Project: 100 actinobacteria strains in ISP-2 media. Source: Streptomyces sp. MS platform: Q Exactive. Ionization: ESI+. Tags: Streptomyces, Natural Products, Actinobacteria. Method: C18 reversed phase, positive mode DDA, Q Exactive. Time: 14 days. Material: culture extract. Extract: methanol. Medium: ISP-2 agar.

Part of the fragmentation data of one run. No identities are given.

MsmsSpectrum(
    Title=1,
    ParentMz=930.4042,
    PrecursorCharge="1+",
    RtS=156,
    mz_array=[127.039, 129.055, 145.049, 159.065, 177.076, 178.079],
    intensity_array=[16, 6, 10, 15, 100, 3]
)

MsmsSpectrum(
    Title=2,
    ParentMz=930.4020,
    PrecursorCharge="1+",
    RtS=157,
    mz_array=[127.039, 129.055, 145.050, 159.065, 177.076, 178.079],
    intensity_array=[15, 5, 11, 13, 100, 4]
)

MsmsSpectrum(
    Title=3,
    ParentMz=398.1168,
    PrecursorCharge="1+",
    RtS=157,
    mz_array=[116.071, 213.123, 234.004, 249.087, 251.031, 269.041, 293.041, 326.071, 334.176, 339.080, 340.083, 352.078, 356.106, 398.117],
    intensity_array=[1, 2, 1, 2, 1, 1, 2, 1, 1, 20, 2, 1, 1, 100]
)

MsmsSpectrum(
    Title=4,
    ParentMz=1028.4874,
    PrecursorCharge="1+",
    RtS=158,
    mz_array=[129.102, 132.102, 186.124, 187.071, 211.107, 244.093, 268.129, 297.156, 301.114, 315.166, 325.151, 354.178, 426.198, 444.209, 454.193, 493.204, 511.214, 518.282, 575.303, 621.299, 630.273, 639.310, 740.358, 750.341, 751.344, 761.366, 768.352, 769.355, 869.401, 879.385, 897.394, 898.398, 915.406, 1010.478, 1011.479, 1028.489],
    intensity_array=[36, 3, 34, 17, 4, 24, 13, 10, 5, 7, 23, 4, 9, 7, 21, 9, 15, 12, 23, 11, 4, 6, 5, 23, 4, 5, 43, 7, 4, 5, 34, 7, 4, 9, 4, 100]
)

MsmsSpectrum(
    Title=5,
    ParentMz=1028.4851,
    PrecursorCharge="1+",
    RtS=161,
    mz_array=[129.102, 177.076, 186.124, 187.071, 211.108, 244.093, 268.129, 297.156, 301.115, 315.167, 325.150, 408.187, 426.199, 444.210, 454.193, 493.203, 511.214, 512.220, 518.283, 575.302, 621.298, 639.312, 740.358, 750.342, 751.345, 761.369, 768.352, 769.356, 869.403, 879.385, 897.395, 915.405, 982.478, 1010.478, 1011.483, 1028.489],
    intensity_array=[37, 9, 43, 14, 5, 20, 9, 12, 6, 9, 21, 3, 8, 8, 21, 10, 14, 3, 8, 23, 14, 6, 6, 26, 5, 5, 46, 9, 6, 4, 36, 4, 3, 11, 5, 100]
)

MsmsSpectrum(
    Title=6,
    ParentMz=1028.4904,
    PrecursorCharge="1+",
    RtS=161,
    mz_array=[129.102, 132.102, 170.045, 177.076, 186.124, 187.071, 240.134, 244.093, 268.129, 297.155, 301.115, 315.167, 325.151, 426.199, 444.208, 454.193, 493.205, 511.215, 518.282, 575.303, 576.309, 621.300, 630.273, 639.309, 740.359, 750.341, 750.401, 751.347, 761.369, 768.352, 769.354, 869.402, 897.393, 898.401, 1010.481, 1028.489],
    intensity_array=[48, 4, 5, 8, 41, 19, 5, 23, 12, 13, 6, 7, 22, 10, 11, 23, 8, 19, 10, 28, 4, 17, 4, 5, 5, 30, 4, 4, 4, 45, 5, 5, 35, 7, 11, 100]
)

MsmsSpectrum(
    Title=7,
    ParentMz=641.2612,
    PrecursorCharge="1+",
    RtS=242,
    mz_array=[243.116, 261.127, 343.168, 344.172, 359.103],
    intensity_array=[4, 27, 100, 13, 4]
)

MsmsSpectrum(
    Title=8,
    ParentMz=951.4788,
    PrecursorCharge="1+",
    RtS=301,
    mz_array=[100.076, 105.070, 112.076, 117.070, 119.086, 124.039, 126.055, 130.086, 131.086, 131.090, 133.101, 141.066, 145.101, 157.101, 159.117, 167.081, 171.117, 179.081, 207.076, 213.123, 213.164, 225.123, 239.179, 253.118, 256.206, 274.216, 275.220, 286.216, 351.243, 369.253, 370.257, 379.238, 397.248],
    intensity_array=[3, 2, 4, 3, 3, 25, 4, 80, 4, 2, 2, 12, 3, 3, 2, 3, 3, 2, 5, 12, 3, 3, 6, 7, 8, 100, 8, 8, 5, 17, 2, 7, 13]
)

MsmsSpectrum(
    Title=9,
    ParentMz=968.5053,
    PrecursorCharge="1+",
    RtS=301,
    mz_array=[100.076, 112.076, 119.085, 124.039, 126.055, 130.086, 131.085, 133.101, 141.066, 145.101, 157.101, 159.117, 167.081, 171.117, 173.133, 179.081, 207.076, 213.123, 213.164, 239.179, 253.118, 256.206, 274.216, 275.220, 286.216, 351.243, 369.253, 379.238, 397.248, 398.252],
    intensity_array=[4, 4, 2, 22, 4, 80, 3, 2, 13, 3, 3, 3, 4, 2, 2, 2, 4, 17, 3, 7, 7, 9, 100, 9, 8, 4, 19, 10, 22, 3]
)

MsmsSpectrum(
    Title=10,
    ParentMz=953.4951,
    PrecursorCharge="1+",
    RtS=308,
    mz_array=[100.076, 107.085, 112.076, 113.060, 119.085, 121.101, 124.039, 130.086, 131.085, 131.090, 133.101, 135.117, 141.066, 145.101, 159.117, 161.132, 173.132, 179.081, 207.076, 213.123, 225.123, 241.195, 253.118, 274.216, 275.219, 276.232, 294.243, 295.246, 399.263, 417.274],
    intensity_array=[4, 2, 5, 2, 3, 3, 66, 100, 2, 4, 4, 2, 75, 3, 4, 3, 3, 2, 4, 14, 2, 3, 5, 3, 2, 17, 61, 6, 3, 6]
)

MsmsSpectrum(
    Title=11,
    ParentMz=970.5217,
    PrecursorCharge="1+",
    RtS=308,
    mz_array=[100.076, 112.075, 113.060, 121.101, 124.039, 130.086, 131.090, 141.066, 142.069, 159.117, 161.132, 175.148, 179.081, 207.076, 213.123, 241.195, 253.118, 276.232, 277.216, 294.243, 295.246, 399.263, 417.275],
    intensity_array=[6, 4, 3, 2, 66, 100, 3, 95, 3, 3, 3, 2, 2, 2, 22, 4, 7, 14, 2, 58, 6, 3, 8]
)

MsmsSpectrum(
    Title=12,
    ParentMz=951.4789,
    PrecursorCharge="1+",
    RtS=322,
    mz_array=[100.076, 112.076, 119.086, 121.101, 124.039, 130.086, 131.085, 133.101, 135.117, 141.066, 145.101, 147.117, 157.101, 159.117, 167.081, 171.117, 173.132, 207.076, 213.123, 225.124, 239.180, 253.118, 257.190, 258.185, 274.217, 275.201, 276.196, 292.227, 293.231, 304.227, 381.218, 387.264, 397.249, 415.259, 416.262],
    intensity_array=[3, 3, 3, 3, 32, 64, 3, 3, 2, 11, 3, 3, 2, 2, 3, 3, 2, 4, 10, 2, 4, 5, 3, 6, 11, 5, 12, 100, 8, 5, 4, 6, 4, 19, 2]
)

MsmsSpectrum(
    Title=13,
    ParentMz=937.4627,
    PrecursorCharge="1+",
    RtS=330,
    mz_array=[100.076, 112.076, 113.060, 119.086, 124.039, 130.086, 131.089, 133.101, 141.066, 145.101, 179.081, 207.076, 213.123, 225.123, 225.164, 243.174, 253.118, 260.201, 261.185, 261.204, 277.199, 278.211, 279.215, 290.211, 355.239, 383.233, 401.243],
    intensity_array=[4, 5, 2, 3, 27, 100, 3, 2, 8, 3, 4, 6, 13, 3, 9, 6, 6, 86, 2, 8, 3, 72, 7, 3, 6, 17, 9]
)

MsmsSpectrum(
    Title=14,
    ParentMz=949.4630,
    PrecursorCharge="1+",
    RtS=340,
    mz_array=[100.076, 112.076, 119.085, 121.101, 124.039, 130.086, 131.085, 131.090, 133.101, 141.066, 147.117, 207.076, 211.148, 213.123, 213.164, 225.123, 227.179, 237.164, 253.118, 255.175, 272.201, 273.205, 290.211, 291.214, 302.211, 367.237, 385.248, 395.233, 396.236, 413.243],
    intensity_array=[5, 4, 2, 3, 30, 92, 2, 3, 3, 18, 3, 4, 3, 13, 3, 3, 4, 3, 6, 6, 23, 3, 100, 11, 4, 5, 5, 17, 3, 10]
)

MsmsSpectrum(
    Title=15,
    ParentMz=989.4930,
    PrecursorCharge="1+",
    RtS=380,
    mz_array=[100.076, 112.076, 113.060, 117.070, 119.085, 121.101, 123.080, 124.039, 130.086, 131.085, 133.101, 141.066, 157.101, 159.117, 165.066, 171.117, 173.133, 179.082, 199.148, 201.164, 207.077, 213.123, 236.092, 253.118, 277.195, 295.206, 312.232, 313.235, 330.243, 331.246, 407.269, 417.253, 435.264, 436.267, 453.274],
    intensity_array=[4, 5, 3, 2, 4, 3, 3, 36, 100, 4, 3, 9, 3, 3, 3, 3, 3, 3, 4, 3, 5, 12, 2, 7, 3, 6, 78, 7, 95, 11, 2, 3, 18, 3, 5]
)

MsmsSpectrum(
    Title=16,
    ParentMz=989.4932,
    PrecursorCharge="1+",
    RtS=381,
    mz_array=[100.076, 107.049, 112.076, 113.059, 117.070, 119.085, 121.101, 124.039, 130.086, 131.085, 131.090, 133.101, 141.066, 145.101, 159.117, 171.117, 173.133, 179.081, 183.116, 197.132, 199.148, 201.164, 207.076, 213.123, 225.123, 236.091, 253.118, 277.195, 295.205, 312.232, 313.235, 330.243, 331.246, 435.264, 436.268, 453.275],
    intensity_array=[6, 2, 5, 3, 3, 3, 2, 40, 97, 4, 2, 2, 11, 4, 3, 2, 4, 2, 2, 2, 7, 3, 5, 15, 3, 2, 8, 2, 7, 84, 6, 100, 11, 15, 2, 5]
)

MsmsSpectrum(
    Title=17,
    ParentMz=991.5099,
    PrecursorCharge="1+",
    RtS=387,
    mz_array=[100.076, 112.076, 113.060, 119.086, 121.101, 124.039, 130.086, 131.090, 141.066, 159.117, 161.132, 171.117, 173.132, 179.081, 183.116, 185.132, 199.148, 207.076, 211.148, 213.123, 225.123, 253.118, 279.210, 286.092, 297.221, 314.248, 315.232, 315.251, 332.258, 333.262, 344.259, 409.284, 419.269, 427.296, 437.280, 455.290],
    intensity_array=[6, 5, 4, 3, 4, 30, 100, 3, 10, 4, 2, 2, 3, 3, 3, 2, 6, 4, 2, 13, 3, 7, 5, 2, 5, 58, 2, 6, 69, 7, 3, 5, 3, 2, 9, 6]
)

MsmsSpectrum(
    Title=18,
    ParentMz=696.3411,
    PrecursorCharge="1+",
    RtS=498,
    mz_array=[123.042, 123.080, 337.024, 393.086, 525.180, 526.182, 554.486, 581.243, 582.246, 637.305, 638.309],
    intensity_array=[5, 2, 2, 2, 26, 3, 3, 100, 21, 32, 8]
)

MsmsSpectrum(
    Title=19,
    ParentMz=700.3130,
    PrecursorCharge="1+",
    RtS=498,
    mz_array=[120.966, 123.042, 164.008, 209.079, 537.487, 559.469, 659.287, 660.291, 700.314],
    intensity_array=[5, 4, 11, 2, 5, 7, 100, 28, 19]
)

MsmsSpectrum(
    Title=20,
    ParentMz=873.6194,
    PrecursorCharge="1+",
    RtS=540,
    mz_array=[315.157, 441.297, 442.301, 455.313, 456.316, 482.324, 496.341],
    intensity_array=[3, 86, 10, 100, 12, 4, 4]
)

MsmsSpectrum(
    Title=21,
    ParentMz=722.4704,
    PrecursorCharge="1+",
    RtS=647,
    mz_array=[109.101, 111.117, 123.042, 123.117, 124.938, 158.964, 167.980, 181.084, 185.990, 226.952, 240.968, 253.254, 287.196, 301.212, 313.274, 327.289, 329.270, 401.206, 402.211, 415.222, 416.226, 423.189, 444.251, 466.230, 467.235, 480.247, 567.498, 568.503, 575.503, 580.501, 580.539, 581.512, 582.517, 679.430, 680.432, 722.471],
    intensity_array=[1, 1, 1, 1, 1, 1, 11, 1, 4, 5, 1, 1, 1, 2, 1, 1, 1, 9, 1, 3, 1, 1, 1, 8, 1, 3, 8, 1, 1, 2, 4, 26, 5, 3, 1, 100]
)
